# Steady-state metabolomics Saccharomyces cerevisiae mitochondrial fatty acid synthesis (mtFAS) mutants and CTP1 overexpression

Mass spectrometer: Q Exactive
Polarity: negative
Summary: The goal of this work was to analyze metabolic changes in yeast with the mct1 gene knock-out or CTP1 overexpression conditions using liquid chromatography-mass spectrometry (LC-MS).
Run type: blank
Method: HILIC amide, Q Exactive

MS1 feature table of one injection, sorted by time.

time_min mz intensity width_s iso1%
4.44 118.045 1.5e6 2 -
4.45 119.049 1.7e6 2 -
4.45 103.018 1.5e6 5 -
4.45 136.015 1.4e6 3 -
4.47 305.127 1.8e6 4 -
4.47 303.111 1.5e6 5 -
4.47 106.046 3.2e6 4 -
4.47 257.115 1.5e6 4 -
4.48 145.016 2.2e6 4 -
4.48 132.040 3.5e6 1 -
4.48 108.040 2.9e6 3 -
4.48 124.015 2.0e6 1 -
4.49 128.036 1.9e6 36 -
4.50 82.041 5.2e6 2 -
4.50 82.030 5.4e6 3 -
4.50 107.038 5.2e6 2 -
4.50 97.005 2.1e6 3 -
4.50 110.044 1.4e6 4 -
4.51 121.028 3.0e6 2 -
4.51 77.014 1.9e6 3 -
4.52 213.053 1.6e6 2 -
4.52 254.116 1.4e6 9 -
4.52 82.041 4.7e6 2 -
4.52 250.085 2.6e6 3 -
4.55 143.036 8.8e6 2 -
4.55 120.021 8.2e6 2 -
4.55 108.021 6.8e6 1 -
4.55 117.021 6.5e6 2 -
4.55 170.047 6.4e6 2 -
4.55 82.041 5.3e6 2 -
4.55 141.021 5.1e6 2 -
4.55 104.026 4.6e6 2 -
4.55 102.010 3.3e6 1 -
4.55 97.005 2.8e6 2 -
4.55 167.036 1.7e6 3 -
4.56 279.111 2.3e6 2 -
4.56 142.016 1.3e6 5 -
4.56 262.084 1.3e6 3 -
4.57 82.041 4.6e6 1 -
4.57 181.052 3.6e6 2 -
4.57 238.085 3.3e6 2 -
4.57 176.083 2.3e6 2 -
4.57 197.058 2.2e6 2 -
4.57 253.084 2.0e6 2 -
4.57 222.078 2.0e6 2 -
4.57 276.100 1.6e6 2 -
4.57 133.060 2.3e6 3 -
4.57 195.068 2.3e6 2 -
4.57 77.014 1.9e6 2 -
4.57 208.063 1.8e6 2 -
4.57 291.111 1.5e6 3 -
4.57 230.068 1.5e6 2 -
4.57 244.084 1.5e6 2 -
4.57 103.031 1.4e6 2 -
4.58 182.047 7.9e6 2 -
4.58 147.031 7.4e6 2 -
4.58 159.031 7.2e6 2 -
4.58 135.031 4.2e6 2 -
4.58 146.055 3.7e6 1 -
4.58 132.021 3.6e6 2 -
4.58 99.020 3.6e6 1 -
4.58 144.044 3.4e6 2 -
4.58 144.020 2.7e6 2 -
4.58 119.045 2.7e6 2 -
4.58 84.029 2.2e6 1 -
4.58 133.016 2.0e6 3 -
4.58 176.058 2.0e6 2 -
4.58 173.066 1.7e6 2 -
4.58 120.061 1.7e6 4 -
4.58 156.032 1.7e6 2 -
4.58 129.033 1.5e6 3 -
4.59 255.233 2.0e6 3 -
4.62 253.121 2.0e6 2 -
4.62 294.111 1.5e6 2 -
4.62 293.127 1.3e6 2 -
4.62 141.021 4.0e6 1 -
4.62 249.089 2.0e6 2 -
4.62 279.111 1.8e6 1 -
4.62 167.036 1.8e6 2 -
4.62 134.895 1.7e6 3 -
4.64 211.074 6.4e6 1 -
4.64 82.041 5.0e6 6 -
4.64 106.038 4.9e6 1 -
4.64 94.005 1.3e6 3 -
4.64 107.038 5.2e6 1 -
4.64 82.030 5.1e6 4 -
4.64 106.037 4.5e6 1 -
4.64 106.005 1.7e6 3 -
4.64 106.035 1.4e6 1 -
4.64 103.017 1.3e6 1 -
4.66 129.034 2.0e6 3 -
4.66 155.037 8.9e6 2 -
4.66 93.010 8.8e6 4 -
4.66 120.021 8.4e6 2 -
4.66 119.025 8.1e6 2 -
4.66 147.031 7.7e6 2 -
4.66 159.031 7.4e6 2 8
4.66 117.021 5.2e6 2 -
4.66 170.047 5.2e6 2 -
4.66 106.038 4.2e6 6 -
